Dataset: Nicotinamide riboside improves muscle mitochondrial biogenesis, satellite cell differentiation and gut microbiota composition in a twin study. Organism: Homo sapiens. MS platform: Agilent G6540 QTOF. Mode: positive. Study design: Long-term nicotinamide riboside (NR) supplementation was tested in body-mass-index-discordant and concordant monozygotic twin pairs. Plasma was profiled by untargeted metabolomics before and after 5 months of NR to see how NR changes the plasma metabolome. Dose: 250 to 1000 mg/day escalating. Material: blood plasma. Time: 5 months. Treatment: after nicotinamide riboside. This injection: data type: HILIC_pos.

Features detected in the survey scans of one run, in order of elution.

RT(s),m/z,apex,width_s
89,224.127,4.8e2,17
89,340.350,4.7e2,11
89,526.367,4.2e2,5
89,178.122,4.0e2,5
90,256.853,7.3e2,2
90,234.096,5.3e2,6
90,453.350,4.4e2,4
90,176.143,4.0e2,17
90,255.203,3.5e2,2
90,365.343,6.3e2,13
90,211.169,3.9e2,3
90,185.164,3.8e2,23
90,504.350,3.6e2,3
90,388.257,3.5e2,15
90,326.340,3.5e2,7
91,251.184,6.0e2,4
91,167.013,5.4e2,35
91,132.065,4.8e2,5
91,142.097,4.5e2,16
91,183.150,4.3e2,8
91,244.263,4.1e2,5
91,228.231,3.8e2,10
92,208.133,7.3e2,4
92,229.196,6.4e2,13
92,155.117,5.7e2,16
92,243.208,5.6e2,16
92,252.205,3.4e2,5
92,242.221,7.4e2,12
92,214.180,6.6e2,7
92,322.288,6.1e2,5
92,422.348,5.0e2,15
92,119.090,4.9e2,8
92,406.205,4.3e2,9
92,257.221,3.9e2,4
92,313.328,3.6e2,7
93,319.284,7.5e2,10
93,171.147,7.2e2,4
93,354.334,4.5e2,10
93,128.118,4.5e2,4
93,123.093,4.4e2,8
94,541.451,7.1e2,10
94,272.232,5.0e2,16
94,74.096,4.4e2,14
94,585.481,4.3e2,6
94,528.438,3.5e2,5
95,428.387,5.8e2,7
95,251.187,5.4e2,5
95,172.097,4.5e2,13
95,337.318,3.4e2,4
95,210.161,7.4e2,23
95,378.328,6.6e2,4
95,128.070,4.2e2,10
95,240.195,3.8e2,11
95,209.164,3.8e2,8
96,157.134,7.3e2,10
96,309.296,5.9e2,12
96,645.493,4.1e2,6
97,498.410,3.8e2,4
97,158.961,3.6e2,7
97,181.169,3.6e2,5
97,147.983,5.2e2,8
97,257.223,4.9e2,15
97,675.676,4.9e2,28
97,127.072,4.5e2,6
97,211.142,3.8e2,11
97,288.229,3.8e2,9
97,290.285,3.7e2,5
98,484.383,4.2e2,6
98,180.989,5.7e2,29
98,171.149,5.7e2,10
98,383.397,4.8e2,10
98,223.217,4.0e2,4
99,347.314,6.0e2,12
99,234.219,5.5e2,7
99,197.129,4.8e2,15
99,153.138,4.2e2,5
99,306.279,4.2e2,3
99,484.409,4.1e2,14
99,392.344,4.1e2,4
99,542.427,3.7e2,7
100,454.372,5.5e2,10
100,688.518,5.0e2,4
100,172.133,4.4e2,8
100,408.330,6.9e2,6
100,128.117,3.8e2,5
101,322.288,6.9e2,6
101,232.980,4.4e2,4
101,716.552,3.5e2,9
101,251.187,6.7e2,4
101,381.341,6.4e2,27
101,266.106,5.4e2,16
101,283.174,5.1e2,9
101,364.142,4.5e2,23
101,107.070,4.1e2,16
102,440.360,5.2e2,7
102,422.348,4.8e2,6
102,262.249,4.6e2,4
102,629.499,4.5e2,7
102,234.223,4.4e2,4
102,184.985,4.2e2,31
102,131.162,3.9e2,21
102,515.414,3.8e2,24
102,568.296,3.5e2,13
103,378.324,7.1e2,14
103,429.341,5.1e2,14
103,260.974,3.7e2,9
103,153.103,3.6e2,9
103,337.314,3.6e2,7
103,127.085,5.4e2,7
103,199.179,4.0e2,8
103,303.883,4.0e2,11
103,234.220,4.0e2,4
103,547.399,3.4e2,9
104,195.186,6.0e2,5
104,312.160,5.3e2,8
104,280.238,4.5e2,6
104,213.193,4.3e2,3
104,300.291,3.7e2,8
104,272.236,7.6e2,4
104,498.406,6.3e2,10
104,234.097,6.1e2,13
104,208.169,5.1e2,3
104,337.324,4.7e2,6
104,346.130,4.3e2,9
105,325.201,6.1e2,2
105,184.143,4.0e2,7
106,251.156,5.1e2,16
106,201.100,5.0e2,7
106,147.985,4.1e2,7
106,406.203,3.4e2,3
106,672.523,6.2e2,18
106,178.159,5.2e2,12
106,150.113,4.9e2,4
106,372.274,4.6e2,5
107,392.245,4.8e2,12
107,240.198,4.1e2,6
107,186.957,3.8e2,7
107,336.275,3.7e2,4
108,199.131,7.8e2,9
108,659.516,5.3e2,9
108,288.225,5.0e2,5
108,310.133,4.2e2,20
108,244.263,4.1e2,4
108,92.933,4.0e2,5
109,256.176,5.9e2,18
109,123.055,3.8e2,13
109,746.564,5.9e2,13
109,272.259,4.1e2,7
109,181.169,4.0e2,12
110,243.136,5.4e2,5
110,572.463,5.4e2,10
110,396.355,5.0e2,17
111,234.223,6.3e2,7
111,224.127,5.9e2,6
111,484.408,4.3e2,7
111,182.961,3.5e2,13
111,133.083,3.4e2,4
111,267.174,3.4e2,6
111,283.176,4.5e2,7
111,280.238,4.4e2,2
111,659.509,3.8e2,6
111,406.200,3.6e2,9
111,340.349,3.4e2,8
112,344.230,5.0e2,35
112,472.372,3.4e2,6
112,312.157,5.4e2,8
112,354.338,4.9e2,9
112,356.080,4.1e2,6
113,111.091,6.2e2,13
113,364.307,5.9e2,29
113,645.495,4.7e2,10
113,410.352,4.3e2,9
114,97.968,4.4e2,5
114,547.403,3.3e2,4
114,208.134,4.1e2,5
114,566.568,4.0e2,4
114,484.385,3.8e2,7
114,542.423,3.5e2,7
114,306.277,3.4e2,6
115,322.285,7.5e2,18
115,262.253,5.9e2,20
115,528.434,5.0e2,19
115,148.112,4.2e2,18
115,334.302,3.4e2,15
115,195.149,7.8e2,23
115,365.346,6.6e2,20
115,211.169,3.4e2,6
116,193.142,5.7e2,10
116,392.250,5.3e2,5
116,89.060,4.5e2,4
116,256.264,3.6e2,5
116,153.138,3.3e2,12
117,391.285,6.7e2,27
117,383.400,6.0e2,7
117,385.349,5.8e2,10
117,141.103,3.7e2,12
117,288.252,3.6e2,5
117,266.103,4.7e2,4
117,185.165,4.3e2,7
117,227.212,3.9e2,7
117,680.511,3.8e2,20
117,709.508,3.4e2,3
118,410.344,4.5e2,4
119,277.198,4.3e2,8
119,498.403,3.7e2,9
119,409.370,7.5e2,26
119,172.097,5.4e2,13
119,223.989,5.3e2,34
119,135.065,4.7e2,6
119,186.955,4.0e2,6
119,158.961,3.8e2,10
119,125.091,3.6e2,4
120,201.104,6.2e2,5
120,346.131,5.3e2,27
120,257.224,4.8e2,9
120,300.289,4.1e2,22
120,606.389,3.6e2,15
120,213.140,5.2e2,8
120,119.089,5.0e2,15
120,470.809,3.3e2,3
121,174.124,7.0e2,3
121,127.085,6.1e2,9
121,222.112,3.9e2,15
121,422.350,3.7e2,5
122,272.232,5.9e2,17
122,214.181,5.4e2,14
122,312.157,5.0e2,9
122,283.174,4.6e2,6
122,388.253,4.1e2,10
122,386.122,3.3e2,3
122,309.293,5.5e2,6
122,396.331,4.0e2,10
123,378.327,7.3e2,3
123,243.206,6.4e2,6
123,128.080,5.0e2,4
123,202.106,4.4e2,7
123,352.315,3.9e2,7
123,289.293,4.7e2,8
123,392.242,4.0e2,5
123,87.923,3.9e2,5
124,251.185,7.1e2,11
124,181.168,5.5e2,6
124,538.538,5.0e2,18
124,290.286,4.4e2,7
124,335.279,4.1e2,7
124,179.125,3.8e2,4
124,277.199,3.5e2,5
125,167.013,5.7e2,6
125,208.169,5.3e2,24
125,131.163,4.2e2,6
125,340.353,4.1e2,8
125,257.224,6.3e2,2
125,62.929,5.3e2,5
125,566.570,4.1e2,9
125,122.054,3.9e2,7
126,111.055,4.1e2,9
126,432.278,3.9e2,5
126,170.129,5.3e2,9
126,672.517,4.9e2,6
126,688.518,4.9e2,4
126,208.132,4.5e2,11
126,421.350,4.2e2,4
126,155.117,3.6e2,9
126,145.076,3.3e2,10
127,365.346,6.2e2,10
127,150.112,5.9e2,4
127,150.126,5.7e2,7
127,162.126,4.3e2,5
127,133.076,3.9e2,7
128,392.247,5.0e2,13
128,334.307,4.0e2,22
128,72.044,3.7e2,9
128,173.128,3.6e2,6
128,213.196,7.1e2,18
128,385.348,5.8e2,13
128,167.154,4.0e2,8
128,107.069,3.9e2,9
128,288.228,3.9e2,8
128,711.210,3.4e2,7
128,133.104,3.4e2,6
128,396.357,3.4e2,4
129,485.356,5.8e2,5
129,162.129,4.7e2,9
129,398.373,3.7e2,11
130,272.234,7.1e2,16
130,109.076,5.9e2,8
130,440.385,5.6e2,9
130,213.144,5.6e2,12
130,114.091,5.3e2,14
130,396.334,4.7e2,4
130,172.097,4.6e2,5
131,316.320,7.7e2,20
131,218.078,5.5e2,11
131,372.273,4.8e2,20
131,223.218,4.2e2,15
131,202.180,3.9e2,7
131,378.324,7.4e2,37
131,672.525,6.5e2,7
131,157.170,5.7e2,8
131,158.961,5.5e2,6
131,665.458,5.3e2,9
131,325.201,5.2e2,20
131,356.080,4.5e2,7
131,200.164,3.9e2,19
131,454.371,3.8e2,14
131,346.128,3.4e2,5
133,226.180,7.6e2,16
133,251.154,5.7e2,4
133,344.227,5.4e2,16
133,364.308,4.6e2,5
133,454.382,4.2e2,6
133,319.282,4.2e2,9
133,141.067,4.1e2,7
133,453.785,4.0e2,6
133,183.989,3.9e2,4
133,245.192,3.5e2,5
133,275.095,3.5e2,9
133,257.221,5.4e2,5
133,337.314,5.3e2,12
133,235.131,4.0e2,16
133,74.096,4.0e2,16
134,282.282,6.6e2,9
134,383.396,5.4e2,21
134,484.407,5.2e2,7
134,347.315,4.6e2,15
134,284.329,3.7e2,7
134,547.398,4.0e2,17
134,267.173,3.5e2,6
135,372.278,5.0e2,9
135,152.104,3.3e2,6
136,676.679,3.4e2,9
136,133.084,5.7e2,4
136,234.099,4.5e2,7
136,169.130,4.1e2,6
136,408.328,3.9e2,19
137,111.055,5.4e2,4
137,150.128,4.3e2,7
137,498.400,3.8e2,14
137,266.106,5.1e2,6
137,147.984,4.5e2,5
138,532.438,5.5e2,26
138,410.342,5.1e2,5
138,198.157,4.8e2,12
138,252.207,4.0e2,6
139,309.300,5.8e2,6
139,256.176,5.7e2,16
139,629.505,3.9e2,10
139,280.242,3.5e2,4
140,363.313,6.3e2,4
140,142.098,6.3e2,10
140,251.156,4.4e2,7
141,257.224,6.7e2,9
141,114.091,5.9e2,21
141,542.425,4.2e2,5
141,294.210,3.9e2,5
141,294.171,3.6e2,4
141,148.111,3.4e2,3
142,251.187,4.8e2,9
142,746.563,4.3e2,35
142,223.989,3.5e2,10
142,181.169,6.3e2,10
142,109.076,6.3e2,6
142,193.145,5.5e2,14
142,167.118,3.4e2,5
143,135.065,4.9e2,5
143,484.406,4.2e2,7
143,313.328,4.1e2,9
143,125.985,3.5e2,4
143,442.335,3.4e2,6
144,122.054,4.4e2,15
144,272.234,4.2e2,6
144,237.234,4.5e2,6
144,125.072,4.1e2,7
144,422.343,3.6e2,6
144,111.054,3.5e2,4
145,319.283,6.1e2,10
145,174.954,5.9e2,13
145,396.355,5.1e2,7
145,139.050,5.1e2,24
145,325.202,5.1e2,12
145,388.253,4.9e2,6
145,408.331,4.8e2,10
145,340.348,4.1e2,4
145,156.114,5.0e2,16
145,277.201,4.3e2,5
145,334.306,4.1e2,10
145,174.127,3.8e2,5
146,381.341,6.6e2,10
146,283.175,5.5e2,13
146,131.162,5.1e2,8
146,398.370,4.2e2,12
146,472.373,4.0e2,3
146,283.279,3.6e2,4
146,280.237,3.5e2,7
147,126.110,5.7e2,3
147,211.145,4.8e2,10
147,335.279,4.4e2,6
147,89.060,4.0e2,8
147,107.071,3.8e2,5
147,196.145,3.6e2,6
